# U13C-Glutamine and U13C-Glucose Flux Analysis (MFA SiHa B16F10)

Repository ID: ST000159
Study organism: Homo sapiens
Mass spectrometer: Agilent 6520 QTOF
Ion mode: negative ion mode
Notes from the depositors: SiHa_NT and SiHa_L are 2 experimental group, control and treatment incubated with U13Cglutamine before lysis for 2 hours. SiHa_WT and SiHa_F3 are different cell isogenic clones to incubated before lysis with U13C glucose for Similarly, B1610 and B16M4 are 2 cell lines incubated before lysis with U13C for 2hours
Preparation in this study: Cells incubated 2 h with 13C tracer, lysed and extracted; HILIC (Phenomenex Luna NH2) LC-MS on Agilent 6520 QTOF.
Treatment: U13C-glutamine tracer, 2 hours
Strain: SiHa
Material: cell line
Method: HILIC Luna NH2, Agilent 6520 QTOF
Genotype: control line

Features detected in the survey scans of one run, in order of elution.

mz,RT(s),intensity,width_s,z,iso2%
311.469,1228,1.9e3,32,-,-
379.909,1228,1.7e3,82,-,-
643.916,1228,1.6e3,17,-,-
536.948,1228,1.2e3,15,-,-
535.949,1229,2.7e3,23,2,-
441.878,1229,2.6e3,13,-,-
717.906,1229,1.7e3,32,-,-
622.914,1229,1.1e3,15,-,-
233.061,1229,1.1e3,10,-,-
665.907,1229,1.0e3,36,-,-
428.026,1230,1.9e3,26,-,-
529.965,1230,1.5e3,7,-,-
699.868,1231,1.5e3,24,-,-
625.926,1231,1.2e3,31,-,-
555.432,1231,1.1e3,25,2,-
317.891,1231,1.1e3,30,-,-
585.935,1231,1.0e3,21,-,-
587.946,1232,3.2e3,34,-,-
252.924,1232,2.0e3,21,-,-
739.883,1232,1.9e3,34,1,-
432.831,1232,1.4e3,30,-,-
408.011,1233,3.1e3,30,-,-
567.931,1233,2.0e3,22,-,-
501.839,1233,1.6e3,38,-,-
406.008,1233,1.4e3,8,-,-
276.926,1233,1.3e3,32,-,-
134.972,1233,1.2e3,25,-,-
264.475,1233,1.1e3,10,-,-
639.784,1233,1.0e3,54,-,-
463.977,1234,2.8e3,34,-,-
312.985,1234,2.5e3,103,-,-
78.960,1234,2.2e3,32,-,-
449.000,1234,1.6e3,40,-,-
662.911,1234,1.4e3,26,-,-
659.874,1234,1.3e3,25,-,-
311.966,1234,1.1e3,17,-,-
293.042,1234,1.0e3,27,-,-
623.823,1234,9.8e2,12,-,-
583.942,1235,3.0e3,30,-,-
502.839,1235,1.4e3,28,-,-
134.969,1235,1.3e3,18,-,-
517.966,1235,1.3e3,28,-,-
249.019,1235,1.1e3,10,-,-
621.881,1235,1.1e3,7,-,-
622.927,1235,9.9e2,13,-,-
330.893,1236,2.7e3,9,-,-
176.978,1236,2.1e3,18,-,-
350.457,1236,2.0e3,17,-,-
264.004,1236,2.0e3,19,-,-
356.994,1236,1.7e3,54,-,-
755.863,1236,1.4e3,39,-,-
434.971,1236,1.4e3,30,1,-
663.900,1236,1.3e3,31,-,-
345.015,1236,1.2e3,64,-,-
657.793,1236,1.1e3,29,-,-
560.810,1236,1.0e3,10,-,-
514.949,1236,9.8e2,25,-,-
272.090,1237,2.1e3,122,-,-
263.998,1237,1.6e3,16,-,-
176.896,1238,3.1e3,108,-,-
643.917,1238,1.6e3,14,-,-
682.794,1238,1.3e3,37,-,-
319.887,1238,1.1e3,29,-,-
317.891,1239,1.2e3,18,-,-
428.839,1239,1.0e3,13,-,-
311.092,1241,2.3e3,141,-,-
275.880,1241,1.9e3,40,-,-
211.913,1241,1.3e3,21,-,-
254.953,1241,1.3e3,12,-,-
285.098,1241,1.3e3,47,-,-
957.970,1242,2.7e3,53,-,-
705.991,1242,1.9e3,58,-,-
594.779,1242,1.9e3,17,-,-
1041.040,1242,1.1e3,19,-,-
339.897,1243,1.9e3,64,-,-
177.030,1243,1.4e3,6,-,-
236.862,1243,1.4e3,14,-,-
560.805,1243,1.0e3,16,-,-
330.899,1244,2.7e3,75,1,-
413.873,1244,2.3e3,10,-,-
255.233,1244,1.2e3,32,-,-
537.807,1244,1.0e3,46,-,-
413.824,1245,2.4e3,25,-,-
211.916,1245,1.4e3,6,-,-
596.808,1245,1.1e3,21,-,-
356.849,1246,1.4e3,51,-,-
432.833,1247,1.6e3,13,-,-
436.970,1248,2.4e3,409,-,-
271.096,1248,1.3e3,54,-,-
317.896,1248,1.0e3,24,-,-
502.836,1248,1.0e3,14,-,-
196.993,1249,1.2e3,17,-,-
195.032,1250,2.2e3,147,-,-
235.921,1250,1.1e3,17,-,-
134.971,1251,1.4e3,48,-,-
520.913,1252,1.4e3,8,-,-
252.867,1252,1.2e3,30,-,-
208.935,1253,2.4e3,113,-,-
230.860,1254,2.3e3,58,-,-
368.805,1254,1.5e3,49,-,-
177.036,1254,1.2e3,8,-,-
273.013,1254,1.0e3,13,-,-
433.295,1255,1.9e3,110,-,-
373.863,1255,1.2e3,39,-,-
319.891,1255,1.2e3,8,-,-
176.926,1256,2.5e3,66,-,-
580.813,1256,1.3e3,7,-,-
390.821,1256,1.1e3,4,-,-
966.998,1257,2.3e3,83,1,-
983.001,1257,1.8e3,366,-,-
264.007,1257,1.3e3,11,-,-
1041.041,1257,1.0e3,70,-,-
368.811,1258,1.5e3,6,-,-
350.858,1259,2.5e3,45,-,-
288.909,1259,1.8e3,12,-,-
196.996,1259,1.3e3,11,-,-
236.865,1260,1.8e3,13,-,-
432.834,1260,1.4e3,12,-,-
250.872,1260,1.0e3,24,-,-
211.914,1261,1.7e3,84,-,-
196.993,1261,1.2e3,41,-,-
452.822,1261,1.0e3,21,-,-
350.863,1262,2.2e3,7,-,-
288.910,1262,1.9e3,33,-,-
236.862,1262,1.8e3,7,-,-
520.848,1262,1.5e3,24,-,-
249.018,1262,1.3e3,30,-,-
230.912,1262,1.3e3,24,-,-
390.817,1262,1.0e3,11,-,-
254.900,1263,2.2e3,40,-,-
413.873,1263,2.1e3,9,-,-
449.290,1263,1.7e3,155,-,-
254.960,1263,1.5e3,11,-,-
344.031,1263,1.2e3,55,-,-
447.275,1263,1.1e3,55,-,-
174.058,1264,2.0e3,55,-,-
296.879,1265,1.2e3,13,-,-
208.070,1265,1.1e3,65,-,-
364.889,1266,1.7e3,36,-,-
177.033,1269,1.3e3,14,-,-
175.955,1269,1.1e3,34,-,-
461.288,1269,1.0e3,19,-,-
216.914,1269,1.0e3,52,-,-
408.823,1271,1.5e3,25,-,-
452.821,1273,1.1e3,13,-,-
332.869,1274,1.5e3,64,-,-
236.862,1274,1.2e3,14,-,-
356.844,1274,1.2e3,14,-,-
193.904,1275,1.3e3,86,-,-
596.792,1275,1.1e3,16,-,-
176.980,1276,1.8e3,63,-,-
285.045,1276,1.3e3,7,-,-
413.874,1277,2.7e3,11,-,-
413.824,1277,2.4e3,11,-,-
150.943,1277,1.9e3,69,-,-
596.805,1277,1.2e3,19,-,-
581.920,1278,1.6e3,5,-,-
550.767,1278,1.6e3,51,-,-
174.058,1278,1.5e3,8,-,-
195.907,1279,3.2e3,154,-,-
330.847,1279,2.7e3,52,-,-
273.881,1279,1.4e3,8,-,-
191.020,1280,1.5e3,25,-,-
356.992,1280,1.2e3,7,-,-
491.800,1281,1.4e3,79,-,-
308.838,1282,2.4e3,55,-,-
551.810,1282,1.2e3,13,-,-
452.827,1282,1.1e3,9,-,-
350.859,1283,2.6e3,51,-,-
157.123,1283,1.4e3,15,-,-
400.860,1283,1.0e3,20,-,-
486.673,1284,1.7e3,25,2,-
478.837,1284,1.2e3,13,-,-
514.946,1284,1.1e3,60,-,-
264.007,1285,1.2e3,46,-,-
285.097,1286,1.1e3,11,-,-
640.774,1286,1.1e3,8,-,-
381.905,1286,1.0e3,26,-,-
597.889,1287,2.2e3,24,-,-
275.106,1287,1.3e3,169,-,-
581.929,1288,2.8e3,24,-,-
177.036,1288,1.2e3,22,-,-
565.943,1288,1.1e3,24,-,-
479.972,1290,2.7e3,26,1,-
296.883,1290,1.0e3,63,-,-
475.299,1290,1.0e3,10,-,-
522.984,1291,3.0e3,21,-,-
443.019,1291,1.6e3,26,-,-
254.957,1291,1.6e3,30,-,-
516.800,1292,1.1e3,14,-,-
355.854,1292,1.0e3,31,-,-
630.786,1292,1.0e3,28,-,-
249.018,1293,1.2e3,21,-,-
463.995,1294,2.6e3,23,-,-
330.996,1294,1.2e3,42,-,-
344.036,1294,1.1e3,10,-,-
330.992,1295,1.3e3,11,-,-
208.936,1296,2.1e3,12,-,-
314.878,1296,1.7e3,7,-,-
516.808,1297,1.4e3,14,-,-
